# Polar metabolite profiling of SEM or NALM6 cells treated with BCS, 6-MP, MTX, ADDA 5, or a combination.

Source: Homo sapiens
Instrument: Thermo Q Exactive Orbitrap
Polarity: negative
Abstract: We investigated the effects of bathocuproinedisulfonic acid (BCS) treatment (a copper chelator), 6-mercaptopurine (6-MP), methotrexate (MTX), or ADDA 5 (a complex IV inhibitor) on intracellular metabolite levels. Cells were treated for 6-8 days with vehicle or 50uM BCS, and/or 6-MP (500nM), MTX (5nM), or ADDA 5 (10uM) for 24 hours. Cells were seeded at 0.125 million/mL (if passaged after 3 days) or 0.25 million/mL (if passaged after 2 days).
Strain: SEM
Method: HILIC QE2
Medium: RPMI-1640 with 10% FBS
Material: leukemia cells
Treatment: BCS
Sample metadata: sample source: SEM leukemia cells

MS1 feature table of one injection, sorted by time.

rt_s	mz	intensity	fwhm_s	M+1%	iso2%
89	122.038	6.9e5	6	-	-
89	121.053	5.1e5	33	-	-
89	95.025	4.6e5	6	-	-
89	111.022	4.2e5	6	-	-
89	125.037	4.2e5	6	-	-
89	108.021	3.2e5	6	-	-
89	152.048	2.9e5	6	-	-
89	107.026	2.8e5	6	-	-
89	113.037	2.7e5	6	-	-
89	175.064	2.6e5	34	-	-
89	97.041	2.5e5	8	-	-
89	114.021	2.5e5	6	-	-
89	138.032	2.5e5	6	-	-
89	179.059	2.4e5	6	-	-
89	164.048	2.3e5	6	-	-
89	140.048	2.2e5	6	-	-
89	166.063	2.2e5	6	-	-
89	150.032	2.1e5	6	-	-
89	126.032	2.0e5	6	-	-
89	149.048	1.9e5	11	-	-
89	177.079	1.8e5	31	-	-
89	141.032	1.7e5	6	-	-
104	747.521	5.4e5	10	72	-
104	134.896	2.1e5	9	-	-
106	654.305	2.2e6	3	30	4
106	484.306	1.3e6	5	30	5
106	766.544	1.2e6	9	-	-
106	883.539	1.1e6	9	57	-
106	312.291	8.7e5	3	22	-
106	750.549	6.7e5	9	49	-
106	786.534	5.6e5	7	39	-
106	760.518	5.3e5	7	42	-
106	810.533	4.9e5	9	55	-
106	834.533	4.4e5	9	75	-
106	836.550	4.4e5	10	47	-
106	245.972	4.0e5	3	-	-
106	434.309	3.9e5	3	25	-
106	838.566	3.6e5	9	60	-
106	534.303	3.6e5	5	33	-
106	812.548	3.1e5	7	31	-
106	626.274	3.1e5	3	36	-
106	861.556	3.1e5	7	54	-
106	393.770	3.0e5	4	44	-
106	857.524	2.9e5	7	46	-
106	328.286	2.8e5	3	20	-
106	98.398	2.6e5	6	-	-
106	863.570	2.3e5	7	63	-
106	775.555	2.2e5	9	73	-
106	159.069	2.1e5	13	-	-
106	473.283	2.1e5	6	-	-
106	237.125	1.9e5	6	-	-
106	456.274	1.8e5	3	16	-
106	235.122	1.7e5	5	-	-
107	764.529	4.9e5	9	53	-
107	722.516	4.9e5	9	45	-
107	76.988	3.8e5	6	-	-
107	73.017	3.0e5	6	-	-
109	325.185	1.2e6	5	18	7
109	124.000	8.9e5	16	-	-
109	311.169	8.3e5	4	11	-
109	846.592	7.6e5	18	46	-
109	281.249	7.4e5	3	21	-
109	868.576	5.3e5	18	45	-
109	284.260	4.9e5	6	-	-
109	870.591	4.8e5	18	66	24
109	818.559	4.3e5	16	-	-
109	265.148	4.1e5	3	-	-
109	282.281	4.1e5	3	18	-
109	378.810	3.6e5	6	-	-
109	297.153	3.3e5	6	-	-
109	339.200	2.9e5	7	-	-
109	351.004	2.8e5	11	-	-
109	438.991	2.7e5	5	-	-
109	108.004	2.4e5	10	-	-
109	394.007	2.3e5	5	-	-
109	268.983	2.3e5	5	-	-
109	744.558	2.3e5	9	-	-
109	229.017	2.3e5	10	-	-
109	536.505	1.9e5	7	44	-
109	768.553	1.8e5	9	-	-
109	269.249	1.7e5	10	-	-
110	155.994	1.6e6	16	-	-
110	179.018	3.7e5	15	-	-
110	119.027	3.5e5	16	-	-
110	149.037	2.6e5	6	-	-
110	843.564	2.4e5	16	77	-
110	560.056	2.1e5	9	-	-
110	161.048	2.0e5	13	-	-
110	160.053	1.8e5	31	-	-
113	257.982	1.6e6	4	-	-
113	107.037	6.9e5	4	-	-
113	125.037	3.4e5	4	-	-
113	139.053	2.0e5	7	-	-
114	347.035	2.0e6	6	15	-
114	454.969	1.4e6	9	15	-
114	447.135	3.8e5	8	-	-
114	422.973	3.3e5	10	-	-
114	279.160	3.1e5	6	-	-
114	379.206	2.4e5	22	-	-
114	422.769	1.8e5	9	-	-
115	307.989	2.6e6	3	10	-
115	152.990	2.4e6	15	-	-
115	382.005	2.2e6	5	-	-
115	276.988	1.8e6	3	-	-
115	381.012	1.8e6	5	-	-
115	180.014	1.4e6	15	-	-
115	820.575	1.2e6	18	56	-
115	335.009	1.1e6	6	-	-
115	379.033	9.8e5	4	-	-
115	224.003	8.7e5	3	-	-
115	259.985	8.4e5	3	-	-
115	792.543	7.0e5	15	44	-
115	842.560	5.4e5	10	-	-
115	305.019	5.1e5	3	-	-
115	248.080	5.0e5	8	-	-
115	379.027	4.1e5	10	-	-
115	378.812	4.0e5	3	-	-
115	151.982	3.6e5	10	-	-
115	379.040	3.3e5	5	-	-
115	94.753	3.2e5	15	-	-
115	290.991	3.1e5	8	-	-
115	764.568	3.0e5	10	-	-
115	228.023	2.8e5	4	-	-
115	150.016	2.2e5	6	-	-
115	241.218	2.2e5	4	-	-
115	229.987	2.1e5	7	-	-
115	278.983	1.9e5	3	-	-
115	379.047	1.9e5	7	-	-
115	341.061	1.9e5	11	-	-
115	258.977	1.7e5	3	-	-
116	408.981	6.5e5	9	29	35
116	391.024	5.0e5	6	13	-
116	239.130	2.8e5	5	-	-
116	427.000	2.2e5	6	-	-
116	269.140	1.9e5	4	-	-
116	352.981	1.8e5	8	-	-
119	309.171	1.9e6	8	16	-
119	276.988	1.8e6	3	15	-
119	308.982	1.8e6	3	14	-
119	548.966	1.6e6	10	-	-
119	374.246	1.6e6	3	19	-
119	275.980	1.6e6	3	-	-
119	171.140	1.4e6	16	10	-
119	265.029	1.4e6	3	12	-
119	260.993	1.3e6	3	-	-
119	456.974	8.8e5	9	21	37
119	199.171	7.0e5	9	-	-
119	168.967	6.9e5	15	-	-
119	349.978	6.9e5	3	-	-
119	212.003	5.0e5	10	-	-
119	185.970	4.9e5	16	-	-
119	227.202	4.9e5	3	-	-
119	122.992	4.2e5	15	-	-
119	185.156	3.5e5	7	-	-
119	420.034	3.5e5	13	-	-
119	393.023	3.1e5	6	28	-
119	249.150	3.0e5	3	-	-
119	334.002	3.0e5	3	-	-
119	363.979	2.9e5	3	-	-
119	860.616	2.9e5	6	-	-
119	318.998	2.9e5	3	-	-
119	205.161	2.8e5	9	-	-
119	154.005	2.7e5	6	-	-
119	277.181	2.7e5	3	-	-
119	378.805	2.4e5	4	-	-
119	819.563	2.4e5	6	-	-
119	383.009	2.4e5	3	-	-
119	382.997	2.3e5	3	-	-
119	503.974	2.2e5	9	-	-
119	822.583	2.1e5	9	-	-
119	154.998	2.0e5	6	-	-
119	225.011	2.0e5	3	-	-
119	230.995	2.0e5	4	-	-
119	316.011	2.0e5	6	-	-
119	233.155	1.9e5	7	11	-
119	227.166	1.9e5	3	-	-
119	195.140	1.8e5	7	-	-
119	336.013	1.8e5	3	-	-
119	251.483	1.8e5	3	-	-
119	223.135	1.8e5	3	-	-
119	277.975	1.8e5	4	-	-
119	241.182	1.7e5	8	-	-
119	221.155	1.7e5	4	-	-
119	388.061	1.7e5	3	-	-
119	321.002	1.7e5	7	-	-
120	73.017	3.4e5	9	-	-
122	257.982	1.3e6	4	-	-
122	584.359	2.7e5	10	-	-
123	639.901	2.5e5	6	24	-
125	498.290	2.4e5	11	-	-
125	551.956	2.1e5	13	24	-
125	556.327	1.9e5	18	28	-
125	847.005	2.0e6	4	-	-
125	550.963	6.7e5	11	-	-
125	350.984	1.7e5	9	-	-
126	242.053	2.1e6	6	13	5
126	333.092	2.0e6	4	18	-
126	274.003	1.5e6	13	12	-
126	289.102	1.2e6	4	17	-
126	272.050	1.2e6	13	14	5
